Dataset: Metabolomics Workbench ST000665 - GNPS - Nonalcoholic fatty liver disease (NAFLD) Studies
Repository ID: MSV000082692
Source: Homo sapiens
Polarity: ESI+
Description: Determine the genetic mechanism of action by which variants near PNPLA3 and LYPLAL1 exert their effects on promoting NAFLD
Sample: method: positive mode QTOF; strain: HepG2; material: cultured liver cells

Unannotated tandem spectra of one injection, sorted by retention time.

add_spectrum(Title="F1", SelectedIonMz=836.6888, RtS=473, data=[(833.9756, 3), (777.5909, 100), (776.5870, 10), (695.5941, 11), (653.5988, 57), (652.5965, 10)])

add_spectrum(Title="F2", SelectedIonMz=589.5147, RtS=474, data=[(589.5192, 100), (572.5200, 4), (554.5101, 46), (553.5121, 2), (552.5090, 3), (551.4984, 1), (339.2903, 1), (316.2840, 11), (315.2797, 23), (314.2774, 20), (313.2733, 10)])

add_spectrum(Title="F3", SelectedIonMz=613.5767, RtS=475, data=[(596.5302, 8), (578.5192, 100), (577.5184, 2), (342.3096, 3), (340.2925, 32), (339.2887, 26), (328.2911, 4), (327.2892, 4), (326.2776, 4), (325.2742, 3), (314.2777, 31), (313.2735, 29)])

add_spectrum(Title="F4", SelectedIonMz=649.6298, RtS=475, data=[(649.6288, 100), (632.5892, 3), (632.5303, 26), (631.6176, 83), (614.5233, 32), (613.6042, 7), (376.2955, 8), (375.2919, 6), (364.2988, 5), (350.2744, 3), (349.2751, 4), (340.2913, 12), (339.2906, 9), (328.2963, 11), (327.2900, 14), (326.2764, 10), (325.2739, 9), (314.2761, 42), (313.2726, 40), (301.2510, 6), (299.2539, 6), (290.2576, 3), (282.2780, 6), (275.2391, 4), (265.2728, 19), (264.2671, 21), (257.2282, 4), (59.0640, 10)])

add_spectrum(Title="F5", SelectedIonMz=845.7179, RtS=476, data=[(828.6832, 8), (787.6644, 100), (787.5936, 15), (666.6320, 8), (648.6291, 5), (264.2692, 2), (184.0733, 21)])

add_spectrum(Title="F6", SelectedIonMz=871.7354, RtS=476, data=[(871.7296, 13), (813.6793, 100), (813.6063, 3), (184.0733, 18)])

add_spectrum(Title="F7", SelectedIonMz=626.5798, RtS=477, data=[(609.5316, 7), (591.5225, 100), (590.5247, 3), (589.5201, 3), (549.4839, 16), (521.4564, 3), (381.2986, 12), (355.2806, 20), (354.3084, 2), (353.2974, 3), (353.2675, 13), (352.2930, 3), (341.2948, 27), (340.2927, 37), (339.2879, 26), (338.2761, 3), (329.2979, 3), (328.2923, 6), (327.2799, 14), (327.2542, 15), (326.2780, 17), (325.2752, 11), (315.2808, 4), (314.2781, 4), (313.2729, 5)])

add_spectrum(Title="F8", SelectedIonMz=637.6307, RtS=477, data=[(620.5308, 24), (602.5197, 50), (364.2930, 22), (363.2894, 16), (342.3090, 3), (341.3028, 4), (340.2928, 5), (339.2900, 5), (314.2777, 96), (313.2741, 100), (290.2568, 15), (289.2531, 15), (272.2458, 9), (271.2425, 9), (206.1991, 3), (205.1957, 5)])

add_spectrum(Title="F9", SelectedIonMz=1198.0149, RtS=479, data=[(1198.0258, 47), (1180.8104, 9), (1162.8187, 4), (629.5082, 66), (617.5093, 33), (614.5564, 5), (613.5603, 7), (613.5369, 2), (612.5611, 3), (603.5663, 55), (603.4998, 15), (602.5625, 100), (601.5607, 60), (591.4904, 18), (579.5797, 31), (579.5048, 2), (339.2867, 2), (313.2786, 2)])

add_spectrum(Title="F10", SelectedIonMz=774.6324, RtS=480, data=[(633.5787, 100), (184.0736, 19)])

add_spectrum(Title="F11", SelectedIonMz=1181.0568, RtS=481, data=[(1181.0527, 19), (612.5535, 100), (595.5259, 15), (586.5372, 35), (577.5160, 62), (569.5128, 7), (551.5007, 43), (341.3040, 2), (339.2892, 28), (313.2735, 44)])

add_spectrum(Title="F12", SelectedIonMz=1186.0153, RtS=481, data=[(1186.0098, 43), (617.5090, 100), (591.5805, 3), (591.4929, 33)])

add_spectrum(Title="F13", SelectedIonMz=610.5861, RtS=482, data=[(593.5975, 7), (593.5059, 9), (577.5262, 5), (575.5017, 100), (565.5772, 2), (355.0826, 2), (341.3277, 2), (341.3014, 10), (339.2895, 72), (337.2702, 8), (327.2862, 4), (313.2734, 27), (311.2566, 58), (310.3093, 3), (265.2471, 2), (135.1182, 2), (121.1028, 2)])

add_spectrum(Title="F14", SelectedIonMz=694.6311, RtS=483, data=[(694.6321, 100), (634.4804, 11), (603.5266, 2), (579.5320, 32), (577.5742, 2), (339.2881, 2), (322.2134, 4), (321.2122, 5), (295.1962, 1), (100.1138, 52), (83.0876, 3)])

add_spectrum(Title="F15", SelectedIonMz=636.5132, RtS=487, data=[(619.5226, 20), (618.6097, 23), (603.5322, 4), (601.5152, 71), (600.6141, 3), (591.5421, 8), (588.6206, 4), (577.5279, 5), (367.3222, 4), (365.3007, 9), (363.2892, 20), (341.3064, 14), (339.2887, 48), (337.2708, 16), (335.2630, 5), (327.2920, 14), (313.2740, 100), (311.2947, 5), (311.2568, 6), (289.2522, 16), (282.2849, 3), (271.2388, 6), (265.2548, 4), (264.2710, 5), (263.2405, 5), (261.2206, 4), (205.1983, 4), (135.1171, 3)])

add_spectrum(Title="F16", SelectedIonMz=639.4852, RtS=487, data=[(622.5438, 17), (606.1462, 5), (605.5675, 2), (604.5318, 100), (603.5316, 13), (602.6025, 3), (368.3235, 2), (366.3085, 5), (365.3052, 4), (340.2916, 77), (339.2878, 81), (314.2773, 6), (313.2739, 7), (266.2563, 6), (265.2531, 7), (248.2459, 3), (247.2424, 3), (135.1182, 3), (121.1027, 2)])

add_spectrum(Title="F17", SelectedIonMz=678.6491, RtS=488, data=[(661.5621, 96), (661.4980, 6), (660.6524, 8), (643.5576, 100), (642.5530, 8), (601.5175, 46), (579.5929, 7), (569.5237, 8), (407.3179, 9), (393.3293, 8), (392.3305, 7), (391.3228, 6), (381.2997, 79), (379.3135, 29), (379.2855, 44), (378.3102, 30), (377.3034, 19), (353.2674, 9), (341.2967, 39), (340.2928, 58), (339.2865, 34), (326.2809, 8), (325.2736, 7), (305.2757, 7), (285.2530, 7), (198.0862, 10), (197.0785, 14), (59.0635, 16)])

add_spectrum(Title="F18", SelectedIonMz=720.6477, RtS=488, data=[(720.6443, 100), (660.4949, 9), (605.5494, 2), (603.5977, 2), (579.5277, 3), (322.2128, 4), (321.2101, 4), (184.0739, 5), (100.1138, 48), (83.0871, 3)])

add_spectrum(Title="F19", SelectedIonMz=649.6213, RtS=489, data=[(649.6227, 25), (631.6064, 100), (631.5488, 3), (630.5872, 2), (629.6025, 11), (613.6022, 7), (611.6190, 3), (282.2721, 3), (265.2643, 4), (264.2600, 12), (263.2573, 17), (262.2527, 9), (251.2564, 2)])

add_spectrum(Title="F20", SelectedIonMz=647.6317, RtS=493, data=[(629.6023, 100), (611.5912, 12), (599.5927, 3), (573.5209, 2), (555.5103, 4), (365.3037, 2), (339.2900, 3), (281.2673, 3), (280.2639, 4), (265.2699, 2), (264.2690, 2), (263.2564, 20), (262.2535, 25), (251.2551, 2), (250.2529, 2)])

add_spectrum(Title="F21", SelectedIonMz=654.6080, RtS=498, data=[(637.5605, 11), (619.5543, 100), (618.5519, 3), (617.5515, 2), (368.3230, 3), (367.3136, 4), (366.3082, 4), (355.3110, 16), (354.3074, 24), (353.3053, 12), (341.2943, 16), (340.2938, 26), (339.2888, 13), (329.2961, 3), (328.2921, 7), (327.2873, 5), (326.2763, 2)])

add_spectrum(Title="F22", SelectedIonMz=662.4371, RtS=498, data=[(645.5884, 5), (645.5439, 39), (644.6433, 4), (644.6157, 22), (643.6105, 4), (627.5353, 41), (627.5051, 5), (619.5549, 3), (594.6065, 4), (547.4713, 4), (431.3111, 6), (389.2975, 5), (365.3063, 4), (363.2896, 19), (361.2729, 8), (341.3058, 40), (339.2906, 100), (315.2926, 5), (313.2702, 9), (311.2639, 3), (289.2541, 13), (287.2423, 7), (279.2884, 6), (271.2401, 9), (269.2291, 4), (267.3137, 4), (265.2550, 4), (121.1012, 4)])

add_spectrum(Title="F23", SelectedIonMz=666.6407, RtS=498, data=[(649.5650, 28), (648.6254, 17), (631.5552, 100), (630.6129, 2), (630.5515, 3), (629.5449, 2), (575.5022, 7), (547.4742, 4), (395.3152, 14), (393.3276, 6), (392.3235, 5), (391.3203, 2), (381.2995, 3), (369.3218, 2), (367.3060, 20), (366.3091, 16), (365.3040, 10), (364.2927, 2), (342.3084, 3), (341.2965, 19), (340.2939, 28), (339.2897, 16), (318.2892, 2), (315.2811, 5), (314.2777, 9), (313.2743, 7), (300.2859, 2)])

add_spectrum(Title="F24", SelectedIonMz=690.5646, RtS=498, data=[(673.5740, 87), (672.6282, 2), (655.5632, 100), (581.5353, 3), (575.5020, 3), (573.4868, 5), (419.3519, 13), (393.3351, 10), (393.2971, 2), (391.3201, 55), (367.3211, 5), (365.3048, 34), (363.2902, 3), (345.3126, 2), (342.3084, 2), (341.2986, 3), (340.2968, 3), (339.2891, 77), (337.2740, 8), (317.2845, 12), (311.2578, 12), (299.2739, 5), (265.2537, 2)])

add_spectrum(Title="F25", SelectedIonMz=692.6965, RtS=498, data=[(675.5839, 9), (657.5701, 8), (616.5997, 2), (593.5970, 100), (577.5184, 3), (393.3322, 2), (392.3228, 3), (340.2906, 4), (339.2899, 3), (327.3372, 14), (310.3099, 18), (309.3260, 11), (59.0636, 8)])

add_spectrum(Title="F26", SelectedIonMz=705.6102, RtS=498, data=[(705.6043, 100), (703.4377, 1), (703.3966, 1), (688.6080, 1), (688.5920, 1), (688.5630, 1), (670.5679, 1), (629.5991, 1), (628.5291, 1), (429.3104, 1), (408.3228, 1), (407.3223, 1), (404.3176, 1), (382.3075, 1), (341.3005, 1), (340.2981, 1), (310.3111, 1), (263.2588, 1), (185.0732, 1), (184.0735, 10), (59.0634, 22)])

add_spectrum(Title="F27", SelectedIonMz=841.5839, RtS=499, data=[(841.5860, 16), (823.7029, 5), (700.6251, 2), (195.0366, 62), (185.0759, 2), (184.0737, 100), (116.9681, 3)])

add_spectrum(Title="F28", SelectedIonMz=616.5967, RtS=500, data=[(599.5564, 4), (598.5917, 25), (586.5884, 6), (581.5369, 79), (343.3052, 8), (342.3083, 9), (341.3022, 6), (329.2953, 9), (328.2926, 11), (327.2886, 7), (315.2789, 7), (314.2758, 11), (313.2743, 6), (268.2627, 16), (264.2700, 10), (262.2509, 4), (250.2528, 100), (238.2519, 9), (236.2353, 5)])

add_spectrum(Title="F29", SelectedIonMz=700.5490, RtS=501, data=[(700.5503, 100), (547.4705, 80), (457.3340, 8), (429.2988, 95), (403.2867, 4), (401.3372, 2), (401.2705, 6), (383.3302, 7), (369.3479, 4), (365.3220, 2), (311.2557, 3), (119.0506, 6)])

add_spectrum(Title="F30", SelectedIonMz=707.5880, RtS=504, data=[(649.6318, 5), (647.4810, 8), (644.6309, 5), (630.5300, 5), (608.6256, 14), (608.6005, 7), (590.5895, 10), (572.5795, 5), (384.3042, 4), (383.3239, 5), (353.3026, 6), (341.3080, 5), (339.2908, 5), (185.0777, 18), (184.0737, 76), (60.0654, 7), (59.0636, 100)])

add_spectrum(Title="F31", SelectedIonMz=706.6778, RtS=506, data=[(706.6738, 100), (704.4181, 2), (704.3178, 3), (695.5470, 3), (689.5821, 3), (671.6074, 1), (648.6655, 1), (648.6205, 2), (643.6268, 2), (630.6297, 2), (630.6144, 3), (629.5331, 4), (612.5999, 2), (607.6415, 2), (607.6197, 2), (607.6010, 3), (591.5253, 4), (383.3098, 5), (382.3163, 3), (382.2964, 2), (381.3118, 1), (381.2949, 1), (290.2607, 1), (289.2528, 2), (185.0809, 2), (184.0744, 39), (60.0648, 2), (59.0635, 37)])

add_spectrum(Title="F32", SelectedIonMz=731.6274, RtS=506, data=[(731.6191, 100), (729.2744, 2), (722.9271, 2), (714.6274, 1), (714.5500, 1), (714.4595, 1), (695.5017, 3), (646.5536, 1), (635.4767, 2), (595.4669, 1), (590.5856, 1), (590.5540, 1), (590.5271, 3), (573.4943, 1), (520.4166, 1), (185.0828, 2), (185.0719, 2), (184.0733, 24), (133.0854, 2), (86.1045, 1), (59.0638, 14)])

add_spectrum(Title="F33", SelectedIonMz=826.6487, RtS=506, data=[(826.6464, 100), (815.6925, 4), (685.6089, 68), (397.3666, 6), (184.0739, 12)])

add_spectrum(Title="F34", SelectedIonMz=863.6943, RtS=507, data=[(863.6901, 100), (860.9460, 1), (834.6705, 2), (804.6167, 20), (680.6266, 10), (669.5377, 14), (217.0182, 1)])

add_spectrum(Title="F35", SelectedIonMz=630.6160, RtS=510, data=[(630.6132, 100), (628.6049, 1), (612.6053, 21), (600.6045, 6), (595.5549, 2), (282.2798, 16), (264.2693, 69), (252.2689, 10)])

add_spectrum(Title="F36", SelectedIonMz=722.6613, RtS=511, data=[(722.6597, 100), (720.3574, 1), (720.3198, 1), (662.5073, 13), (631.6138, 1), (623.6132, 5), (622.6122, 1), (607.5582, 1), (605.6020, 17), (604.6002, 3), (587.5927, 2), (377.2343, 1), (339.2241, 1), (323.2266, 1), (322.2126, 3), (321.2095, 4), (265.2710, 1), (264.2692, 2), (236.2360, 1), (184.0739, 1), (100.1132, 38), (83.0874, 2), (59.0628, 1)])

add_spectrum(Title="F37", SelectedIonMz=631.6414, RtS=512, data=[(629.5890, 5), (613.6091, 36), (601.6086, 9), (596.5569, 7), (293.2858, 6), (283.2824, 11), (282.2795, 16), (265.2722, 77), (264.2693, 100), (253.2722, 6), (252.2695, 10), (135.1178, 3), (121.1022, 3), (95.0872, 3)])

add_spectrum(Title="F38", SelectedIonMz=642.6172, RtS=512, data=[(625.5641, 8), (607.5532, 100), (606.5472, 4), (605.5442, 4), (369.3235, 3), (343.3114, 19), (342.3086, 27), (341.3000, 31), (340.2930, 27), (339.2897, 13), (314.2768, 2)])

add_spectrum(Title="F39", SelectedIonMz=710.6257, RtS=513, data=[(710.6284, 100), (693.5865, 1), (692.4978, 1), (675.6124, 2), (675.6008, 1), (675.5876, 1), (650.5132, 5), (645.5665, 2), (631.6190, 5), (623.6443, 4), (623.6177, 7), (622.6077, 2), (611.6190, 1), (605.6035, 21), (604.5991, 6), (587.6068, 1), (575.4848, 2), (504.3235, 1), (381.3038, 2), (339.2896, 3), (265.2720, 2), (264.2695, 3), (237.2477, 2), (236.2394, 4), (224.2449, 1), (100.1130, 10), (88.0773, 21), (59.0631, 2)])

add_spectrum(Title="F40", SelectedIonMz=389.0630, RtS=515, data=[(389.0618, 7), (371.0537, 19), (195.0360, 100), (134.9781, 4), (116.9685, 31)])

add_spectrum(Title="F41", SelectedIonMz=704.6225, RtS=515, data=[(687.5864, 100), (673.5547, 3), (669.5754, 98), (563.4958, 4), (510.5219, 3), (435.3466, 3), (433.3721, 4), (431.3490, 5), (419.3487, 5), (417.3401, 14), (405.3316, 26), (391.3180, 7), (381.2990, 3), (379.3168, 4), (377.2998, 6), (367.3194, 14), (357.3167, 5), (353.3057, 14), (343.2986, 6), (339.2868, 30), (331.3019, 10), (327.2885, 34), (325.2788, 8), (313.2708, 15), (303.2659, 3), (205.1945, 5), (185.0770, 6), (184.0737, 53)])

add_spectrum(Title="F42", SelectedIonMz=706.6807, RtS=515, data=[(706.6754, 100), (704.4083, 1), (704.3793, 1), (689.5809, 3), (671.5844, 2), (671.5499, 1), (648.6241, 1), (633.5311, 1), (630.6142, 6), (629.5469, 4), (612.6031, 1), (607.6168, 1), (601.5131, 2), (573.4860, 2), (519.4321, 1), (437.3648, 1), (435.3408, 2), (409.3294, 4), (407.3158, 6), (381.2998, 7), (379.2875, 1), (264.2673, 1), (262.2521, 1), (184.0735, 5), (59.0632, 17)])

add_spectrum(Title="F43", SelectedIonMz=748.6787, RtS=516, data=[(748.6723, 100), (731.6032, 2), (688.5261, 4), (688.5070, 2), (649.6284, 17), (648.6223, 2), (631.6157, 66), (630.6169, 9), (613.6041, 5), (607.5909, 1), (607.5573, 2), (554.5583, 3), (350.2387, 2), (349.2416, 2), (265.2719, 4), (264.2676, 6), (263.2568, 4), (262.2511, 6), (184.0726, 16), (100.1130, 29), (83.0867, 2)])

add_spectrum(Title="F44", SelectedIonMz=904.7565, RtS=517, data=[(887.7261, 22), (869.7126, 68), (851.7159, 5), (851.6887, 8), (846.6746, 100), (845.6788, 7), (845.6069, 5), (845.5699, 5), (844.5694, 11), (763.6572, 19), (731.5759, 17), (721.6110, 6), (710.5948, 4), (633.4918, 6), (631.4894, 12), (615.4889, 24), (613.4775, 5), (605.5335, 12), (605.4728, 11), (604.5400, 5), (603.5295, 9), (591.4916, 9), (589.4788, 6), (587.4618, 29), (577.5195, 5), (575.4974, 42), (477.3535, 6), (184.0734, 15)])

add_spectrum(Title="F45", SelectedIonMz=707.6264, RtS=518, data=[(705.4368, 3), (705.3992, 3), (690.5656, 8), (662.6457, 6), (662.6232, 4), (649.6198, 3), (648.6200, 5), (644.6334, 35), (631.6360, 8), (631.6076, 10), (630.6169, 4), (630.5519, 21), (602.5186, 32), (601.5137, 4), (436.3402, 5), (435.3487, 3), (410.3333, 22), (409.3279, 16), (408.3171, 20), (407.3143, 17), (382.3024, 23), (381.2986, 20), (278.2861, 8), (262.2513, 6), (185.0774, 3), (184.0742, 12), (60.0668, 5), (59.0633, 100)])

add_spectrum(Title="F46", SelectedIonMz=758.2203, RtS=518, data=[(758.2170, 100), (503.1055, 13), (429.0867, 9), (415.0364, 6), (400.9860, 1), (359.0251, 1), (355.0701, 6), (341.0176, 9), (326.9581, 1), (299.0604, 2), (295.1004, 1), (285.0038, 1), (281.0514, 19), (266.9934, 1), (225.0405, 1), (221.0846, 3), (207.0336, 2), (184.0741, 10), (147.0668, 2)])

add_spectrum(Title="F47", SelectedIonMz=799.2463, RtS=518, data=[(799.2446, 92), (790.5240, 5), (782.5499, 11), (782.5099, 5), (760.5674, 10), (739.4732, 4), (658.5955, 4), (654.6142, 8), (605.0688, 25), (587.0571, 8), (510.4445, 2), (411.0438, 100), (393.0483, 2), (217.0182, 57), (185.0691, 3), (184.0732, 34), (59.0631, 14)])

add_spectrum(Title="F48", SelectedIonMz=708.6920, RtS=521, data=[(708.6918, 100), (706.4378, 1), (691.5904, 1), (691.5545, 1), (673.5591, 1), (663.6467, 3), (663.4458, 1), (657.5838, 1), (650.6495, 1), (650.6292, 2), (645.6324, 4), (632.6238, 2), (621.6217, 1), (603.5231, 2), (602.5182, 1), (439.3616, 1), (411.3373, 2), (410.3334, 1), (409.3349, 1), (408.3181, 1), (393.3369, 1), (382.2995, 1), (339.2982, 1), (279.2867, 1), (278.2906, 1), (60.0672, 1), (59.0629, 17)])

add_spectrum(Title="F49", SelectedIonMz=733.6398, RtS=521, data=[(733.6331, 100), (731.2645, 2), (731.1912, 3), (698.5953, 2), (634.6185, 2), (575.5039, 2), (457.3362, 2), (185.0753, 13), (184.0725, 80), (59.0630, 17)])

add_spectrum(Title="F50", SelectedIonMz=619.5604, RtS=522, data=[(617.6542, 5), (617.6004, 5), (601.6082, 59), (589.6094, 15), (355.3793, 5), (283.2812, 14), (282.2780, 13), (279.2871, 10), (278.2830, 13), (268.2640, 9), (265.2720, 96), (264.2679, 100), (253.2718, 10), (252.2683, 14), (251.2568, 37), (250.2533, 58), (239.2544, 5), (238.2513, 5), (95.0861, 5)])

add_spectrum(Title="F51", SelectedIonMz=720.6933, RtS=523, data=[(720.6911, 100), (718.3789, 1), (703.6074, 10), (685.5995, 10), (662.6403, 1), (644.6299, 4), (621.6265, 16), (605.5428, 3), (603.5221, 1), (579.5273, 4), (423.3607, 6), (421.3573, 3), (420.3530, 3), (419.3571, 1), (355.3646, 1), (341.2939, 2), (340.2924, 3), (339.2876, 2), (338.3398, 1), (337.3538, 1), (327.3351, 1), (310.3105, 1), (245.1897, 1), (203.1789, 1), (184.0737, 5), (177.1625, 1), (100.1139, 1), (59.0632, 13)])
